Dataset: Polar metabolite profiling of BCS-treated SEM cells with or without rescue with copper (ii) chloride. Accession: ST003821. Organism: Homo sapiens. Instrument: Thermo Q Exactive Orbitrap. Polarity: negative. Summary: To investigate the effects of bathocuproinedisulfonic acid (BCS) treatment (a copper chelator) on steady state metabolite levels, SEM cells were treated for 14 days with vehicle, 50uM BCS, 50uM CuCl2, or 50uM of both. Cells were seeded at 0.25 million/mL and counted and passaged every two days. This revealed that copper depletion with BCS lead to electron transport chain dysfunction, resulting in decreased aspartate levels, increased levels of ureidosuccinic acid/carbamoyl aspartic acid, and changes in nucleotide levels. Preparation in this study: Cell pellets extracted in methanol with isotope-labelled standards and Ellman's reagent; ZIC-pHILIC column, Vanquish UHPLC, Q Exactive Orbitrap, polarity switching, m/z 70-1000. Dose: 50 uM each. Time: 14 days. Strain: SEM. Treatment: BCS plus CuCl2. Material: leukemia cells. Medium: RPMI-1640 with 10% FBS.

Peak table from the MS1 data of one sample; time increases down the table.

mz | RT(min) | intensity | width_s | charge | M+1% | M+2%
216.854 | 0.10 | 5.3e5 | 22 | - | - | -
245.971 | 0.15 | 5.7e5 | 28 | - | - | -
117.929 | 0.19 | 5.6e5 | 31 | - | - | -
118.927 | 0.19 | 1.5e5 | 29 | - | - | -
195.906 | 0.22 | 8.4e5 | 33 | - | - | -
134.895 | 0.22 | 3.4e5 | 14 | - | - | -
114.934 | 0.26 | 2.5e5 | 31 | - | - | -
316.891 | 0.26 | 2.1e5 | 28 | - | - | -
272.883 | 0.31 | 1.3e6 | 32 | - | - | -
192.912 | 0.31 | 3.0e5 | 33 | - | - | -
273.883 | 0.31 | 2.7e5 | 25 | - | - | -
196.904 | 0.31 | 2.2e5 | 33 | - | - | -
350.861 | 0.31 | 1.1e5 | 22 | 1 | 22 | 19
139.938 | 0.45 | 1.9e5 | 76 | - | - | -
184.938 | 0.49 | 1.9e5 | 91 | - | - | -
232.925 | 0.54 | 1.7e5 | 3 | - | - | -
93.019 | 0.54 | 9.6e4 | 7 | - | - | -
257.981 | 0.56 | 1.0e5 | 53 | - | - | -
166.054 | 1.28 | 1.7e6 | 38 | - | - | -
232.925 | 1.28 | 1.3e5 | 3 | - | - | -
128.035 | 1.39 | 4.3e5 | 60 | - | - | -
121.029 | 1.61 | 1.0e6 | 18 | - | - | -
76.970 | 1.64 | 3.3e5 | 97 | - | - | -
865.510 | 1.69 | 4.9e5 | 8 | 1 | 57 | -
647.250 | 1.71 | 1.6e5 | 6 | 1 | 37 | -
484.306 | 1.72 | 1.7e6 | 6 | 1 | 30 | -
747.521 | 1.72 | 1.5e6 | 9 | - | - | -
775.555 | 1.72 | 6.1e5 | 10 | - | - | -
819.523 | 1.72 | 5.0e5 | 8 | 1 | 55 | -
534.302 | 1.72 | 4.3e5 | 6 | 1 | 27 | -
773.540 | 1.72 | 3.4e5 | 8 | - | - | -
465.305 | 1.72 | 3.2e5 | 7 | 1 | 33 | -
821.537 | 1.72 | 2.6e5 | 6 | - | - | -
619.219 | 1.72 | 1.9e5 | 6 | 1 | 38 | -
473.283 | 1.74 | 3.4e5 | 6 | 1 | 35 | -
464.247 | 1.74 | 2.6e5 | 6 | 1 | 44 | -
409.263 | 1.74 | 1.2e5 | 6 | - | - | -
436.217 | 1.74 | 1.1e5 | 4 | - | - | -
594.381 | 1.74 | 1.0e5 | 6 | 2 | 86 | -
421.227 | 1.74 | 9.4e4 | 4 | - | - | -
883.541 | 1.74 | 1.8e6 | 7 | 1 | 63 | -
911.570 | 1.74 | 8.8e5 | 9 | 1 | 45 | -
812.551 | 1.74 | 6.9e5 | 7 | - | - | -
810.534 | 1.74 | 6.2e5 | 7 | - | - | -
909.556 | 1.74 | 5.4e5 | 6 | 1 | 67 | -
101.061 | 1.74 | 4.7e5 | 79 | - | - | -
98.398 | 1.74 | 3.7e5 | 6 | - | - | -
456.275 | 1.74 | 2.5e5 | 6 | - | - | -
858.530 | 1.74 | 2.0e5 | 6 | - | - | -
595.388 | 1.74 | 1.6e5 | 6 | 1 | 28 | -
337.312 | 1.74 | 1.1e5 | 3 | - | - | -
863.572 | 1.77 | 1.8e6 | 9 | 1 | 43 | -
861.557 | 1.77 | 1.5e6 | 9 | 1 | 54 | -
298.943 | 1.77 | 1.5e6 | 6 | - | - | -
760.520 | 1.77 | 1.1e6 | 10 | 1 | 42 | -
786.535 | 1.77 | 1.0e6 | 9 | 1 | 55 | -
284.260 | 1.77 | 1.0e6 | 7 | - | - | -
626.275 | 1.77 | 8.1e5 | 7 | - | - | -
434.309 | 1.77 | 4.8e5 | 6 | - | - | -
860.546 | 1.77 | 3.4e5 | 4 | - | - | -
463.264 | 1.77 | 2.5e5 | 4 | - | - | -
87.619 | 1.77 | 2.4e5 | 6 | - | - | -
915.600 | 1.77 | 2.2e5 | 6 | - | - | -
416.762 | 1.77 | 1.7e5 | 6 | - | - | -
294.982 | 1.78 | 2.5e5 | 3 | - | - | -
281.249 | 1.79 | 1.2e6 | 12 | 1 | 19 | -
764.530 | 1.79 | 1.1e6 | 9 | - | - | -
748.532 | 1.79 | 9.7e5 | 12 | 1 | 54 | -
269.249 | 1.79 | 8.1e5 | 10 | - | - | -
735.176 | 1.79 | 7.6e5 | 6 | - | - | -
265.148 | 1.79 | 7.3e5 | 9 | - | - | -
776.563 | 1.79 | 5.3e5 | 7 | - | - | -
268.983 | 1.79 | 5.2e5 | 3 | - | - | -
328.286 | 1.79 | 4.5e5 | 6 | - | - | -
746.516 | 1.79 | 4.1e5 | 10 | - | - | -
378.803 | 1.79 | 3.9e5 | 3 | - | - | -
282.280 | 1.79 | 3.7e5 | 4 | - | - | -
187.098 | 1.79 | 3.5e5 | 7 | - | - | -
317.143 | 1.79 | 1.9e5 | 3 | - | - | -
426.989 | 1.81 | 1.0e6 | 9 | - | - | -
312.291 | 1.81 | 1.0e6 | 7 | - | - | -
506.978 | 1.81 | 2.9e5 | 13 | - | - | -
766.546 | 1.81 | 1.6e6 | 12 | 1 | 61 | 22
750.550 | 1.81 | 1.3e6 | 12 | - | - | -
722.517 | 1.81 | 1.0e6 | 9 | - | - | -
393.769 | 1.81 | 8.0e5 | 8 | - | - | -
351.005 | 1.81 | 6.1e5 | 10 | - | - | -
485.992 | 1.81 | 5.5e5 | 12 | - | - | -
135.986 | 1.81 | 4.7e5 | 12 | - | - | -
220.179 | 1.81 | 4.4e5 | 9 | - | - | -
316.011 | 1.81 | 4.2e5 | 4 | - | - | -
353.975 | 1.81 | 4.2e5 | 9 | - | - | -
279.233 | 1.81 | 2.6e5 | 4 | - | - | -
337.013 | 1.83 | 6.3e5 | 10 | - | - | -
277.990 | 1.83 | 3.3e5 | 10 | - | - | -
391.024 | 1.84 | 1.9e6 | 9 | 1 | 17 | -
123.999 | 1.84 | 1.1e6 | 13 | - | - | -
366.982 | 1.84 | 1.1e6 | 5 | - | - | -
185.969 | 1.84 | 1.0e6 | 12 | - | - | -
305.019 | 1.84 | 8.4e5 | 10 | - | - | -
179.017 | 1.84 | 7.9e5 | 10 | - | - | -
94.753 | 1.84 | 7.6e5 | 12 | - | - | -
870.594 | 1.84 | 7.1e5 | 19 | - | - | -
122.991 | 1.84 | 6.6e5 | 12 | - | - | -
241.217 | 1.84 | 4.9e5 | 9 | - | - | -
894.592 | 1.84 | 4.1e5 | 16 | - | - | -
289.024 | 1.84 | 3.7e5 | 10 | - | - | -
262.988 | 1.84 | 3.2e5 | 9 | - | - | -
277.975 | 1.84 | 3.1e5 | 8 | - | - | -
259.985 | 1.86 | 1.6e6 | 15 | - | - | -
224.002 | 1.86 | 1.4e6 | 9 | - | - | -
423.230 | 1.86 | 9.8e5 | 11 | - | - | -
382.999 | 1.86 | 7.5e5 | 11 | - | - | -
255.219 | 1.86 | 2.4e5 | 7 | - | - | -
227.202 | 1.86 | 1.6e6 | 7 | - | - | -
447.135 | 1.86 | 1.3e6 | 9 | - | - | -
168.966 | 1.86 | 1.2e6 | 9 | - | - | -
350.015 | 1.86 | 1.2e6 | 11 | - | - | -
290.990 | 1.86 | 9.8e5 | 8 | - | - | -
105.751 | 1.86 | 9.5e5 | 12 | - | - | -
422.771 | 1.86 | 9.4e5 | 9 | - | - | -
151.981 | 1.86 | 9.0e5 | 12 | - | - | -
210.041 | 1.86 | 7.5e5 | 15 | - | - | -
334.001 | 1.86 | 7.0e5 | 6 | - | - | -
182.028 | 1.86 | 5.4e5 | 9 | - | - | -
303.016 | 1.86 | 4.9e5 | 4 | - | - | -
168.984 | 1.86 | 3.8e5 | 7 | - | - | -
297.244 | 1.86 | 3.6e5 | 7 | - | - | -
278.983 | 1.86 | 3.3e5 | 9 | - | - | -
108.003 | 1.86 | 3.0e5 | 7 | - | - | -
227.997 | 1.86 | 2.8e5 | 8 | - | - | -
225.010 | 1.86 | 2.7e5 | 9 | - | - | -
261.996 | 1.88 | 3.0e5 | 11 | - | - | -
266.032 | 1.88 | 2.2e5 | 8 | - | - | -
818.561 | 1.89 | 1.6e6 | 15 | - | - | -
212.002 | 1.89 | 1.4e6 | 10 | - | - | -
299.202 | 1.89 | 1.1e6 | 8 | - | - | -
365.991 | 1.89 | 9.9e5 | 9 | - | - | -
352.981 | 1.89 | 7.5e5 | 14 | - | - | -
868.578 | 1.89 | 7.3e5 | 13 | - | - | -
878.978 | 1.89 | 7.0e5 | 7 | - | - | -
420.034 | 1.89 | 6.9e5 | 12 | - | - | -
257.990 | 1.89 | 6.5e5 | 8 | - | - | -
363.978 | 1.89 | 6.4e5 | 10 | - | - | -
832.989 | 1.89 | 6.0e5 | 6 | - | - | -
892.576 | 1.89 | 5.7e5 | 9 | - | - | -
866.562 | 1.89 | 4.8e5 | 13 | - | - | -
110.991 | 1.89 | 4.5e5 | 9 | - | - | -
309.985 | 1.89 | 4.2e5 | 9 | - | - | -
213.186 | 1.89 | 4.1e5 | 6 | - | - | -
226.109 | 1.89 | 3.8e5 | 10 | - | - | -
154.985 | 1.89 | 3.7e5 | 7 | - | - | -
486.941 | 1.89 | 3.3e5 | 6 | - | - | -
340.258 | 1.89 | 1.8e5 | 6 | - | - | -
422.755 | 1.91 | 5.1e5 | 4 | - | - | -
226.006 | 1.91 | 7.9e5 | 12 | - | - | -
742.542 | 1.91 | 7.2e5 | 19 | - | - | -
318.998 | 1.91 | 6.5e5 | 10 | - | - | -
239.129 | 1.91 | 6.2e5 | 6 | - | - | -
844.579 | 1.91 | 6.2e5 | 16 | - | - | -
842.562 | 1.91 | 5.6e5 | 7 | - | - | -
193.008 | 1.91 | 4.7e5 | 12 | - | - | -
332.974 | 1.91 | 3.5e5 | 11 | - | - | -
335.187 | 1.91 | 2.9e5 | 9 | - | - | -
251.165 | 1.91 | 2.8e5 | 13 | - | - | -
316.011 | 1.91 | 2.5e5 | 3 | - | - | -
806.596 | 1.91 | 2.4e5 | 21 | - | - | -
337.239 | 1.91 | 2.2e5 | 6 | - | - | -
321.001 | 1.91 | 2.1e5 | 6 | - | - | -
269.139 | 1.93 | 8.7e5 | 7 | - | - | -
339.254 | 1.93 | 7.1e5 | 9 | - | - | -
309.207 | 1.93 | 2.7e5 | 8 | - | - | -
252.481 | 1.93 | 1.6e5 | 7 | - | - | -
552.273 | 1.93 | 1.6e5 | 8 | - | - | -
848.609 | 1.94 | 1.9e6 | 32 | 1 | 57 | -
239.060 | 1.94 | 1.6e6 | 7 | - | - | -
199.170 | 1.94 | 1.4e6 | 12 | - | - | -
223.028 | 1.94 | 8.5e5 | 10 | - | - | -
205.160 | 1.94 | 7.5e5 | 13 | - | - | -
819.563 | 1.94 | 7.1e5 | 15 | - | - | -
458.970 | 1.94 | 7.0e5 | 9 | - | - | -
551.958 | 1.94 | 6.6e5 | 11 | 1 | 28 | -
251.483 | 1.94 | 6.3e5 | 7 | - | - | -
335.223 | 1.94 | 6.2e5 | 8 | - | - | -
314.184 | 1.94 | 4.3e5 | 3 | - | - | -
503.973 | 1.94 | 4.2e5 | 9 | - | - | -
271.228 | 1.94 | 3.3e5 | 6 | - | - | -
807.564 | 1.94 | 3.1e5 | 4 | - | - | -
321.208 | 1.94 | 2.8e5 | 9 | - | - | -
768.560 | 1.94 | 2.3e5 | 25 | - | - | -
319.192 | 1.94 | 2.2e5 | 12 | - | - | -
317.176 | 1.94 | 1.5e5 | 10 | - | - | -
349.978 | 1.95 | 8.4e5 | 10 | - | - | -
402.022 | 1.95 | 2.5e5 | 6 | - | - | -
236.106 | 1.95 | 2.4e5 | 25 | - | - | -
505.971 | 1.95 | 2.3e5 | 7 | - | - | -
456.973 | 1.96 | 1.3e6 | 10 | - | - | -
258.008 | 1.96 | 1.2e6 | 7 | 1 | 6 | -
313.181 | 1.96 | 8.6e5 | 9 | - | - | -
639.901 | 1.96 | 6.4e5 | 10 | - | - | -
